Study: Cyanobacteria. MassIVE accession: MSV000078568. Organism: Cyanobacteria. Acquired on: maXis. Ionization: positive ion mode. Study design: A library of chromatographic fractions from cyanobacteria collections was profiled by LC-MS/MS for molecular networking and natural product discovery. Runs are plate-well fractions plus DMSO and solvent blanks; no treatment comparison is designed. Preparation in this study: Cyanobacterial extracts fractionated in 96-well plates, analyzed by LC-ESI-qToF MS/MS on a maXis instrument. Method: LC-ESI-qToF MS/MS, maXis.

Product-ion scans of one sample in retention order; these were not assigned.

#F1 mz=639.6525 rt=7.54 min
strong (>30%): 158.9706 185.1279 217.1151 267.1598 288.9251 313.2742 333.9571 341.1702 354.1555 372.1508 372.8460 470.1881 538.6091 568.6414 619.4667 636.8969 637.3761 637.4811

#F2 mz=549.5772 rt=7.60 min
strong (>30%): 138.0931 173.1314 213.0786 215.1196 226.2182 261.1151 281.1942 335.1757 357.2081 365.0939 382.2288 409.6962 414.3897 431.1927 475.2447 504.8827 514.2886 547.4113

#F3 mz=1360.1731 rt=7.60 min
strong (>30%): 279.1625 389.1534 429.1334 494.2975 498.9047 528.3270 539.1990 568.1754 653.4152 735.1110 743.4592 950.1570 988.5287 997.4464 1061.4287 1109.5929 1169.5060 1303.2921

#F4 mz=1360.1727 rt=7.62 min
strong (>30%): 108.0167 141.0740 156.0707 171.1107 367.1433 608.0972 626.2239 643.2639 653.2726 739.3074 805.1458 825.3534 901.3486 911.3857 989.5921 998.4316 1083.4651 1159.4796

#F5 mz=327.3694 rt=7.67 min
strong (>30%): 96.0525 111.0764 143.0714 153.0333 160.9840 188.1236 200.0819 259.9465 260.9227 267.0590 268.0778 277.0692 285.2814 286.3094 293.1822 307.1854 309.2675 325.2179

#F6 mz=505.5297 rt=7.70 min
strong (>30%): 157.1020 161.1457 224.2180 234.9783 237.0786 240.9856 252.0385 257.2491 310.0029 312.1789 337.1613 346.8578 417.1295 446.7019 463.3144 467.3503 489.3563 493.3524

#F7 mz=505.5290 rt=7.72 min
strong (>30%): 107.9675 140.0483 186.0498 205.1207 241.1031 272.8361 331.2466 379.1685 394.7368 397.1600 399.2009 433.7266 440.2363 460.2231 466.7904 467.8012 474.3009 503.4054

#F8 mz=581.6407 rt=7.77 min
strong (>30%): 97.1028 109.0268 169.0123 187.0747 196.0928 197.1183 217.0951 253.1015 317.2025 333.1403 386.2324 450.2846 478.3404 506.2227 546.4433 548.3568 561.3306 579.3478

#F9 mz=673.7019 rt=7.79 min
strong (>30%): 107.0847 199.0931 215.1034 226.9474 233.0766 243.0822 313.2698 365.1855 369.3016 370.2278 417.1672 419.2469 495.4030 497.3164 498.3174 513.4887 620.3015 670.4467

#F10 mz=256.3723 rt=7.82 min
strong (>30%): 113.9706 123.1138 131.1017 135.1123 150.0843 173.1873 178.9644 179.1401 183.0820 187.0830 190.0395 201.0067 206.9606 214.9135 215.1820 217.1245 225.0358 237.1527

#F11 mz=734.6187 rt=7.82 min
strong (>30%): 281.0969 299.1049 309.1306 321.1104 367.1353 368.1323 395.1657 453.1688 539.2117 557.2146 567.2433 625.2497 653.2647 682.7676 729.2920 731.2986 731.7902 732.2972

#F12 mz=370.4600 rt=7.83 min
strong (>30%): 146.1058 147.0260 193.0109 230.0997 233.1402 236.9321 261.0907 268.2545 295.2001 314.3174 316.7599 325.2098 329.2295 345.2299 345.7551 350.1313 368.1782 368.4184
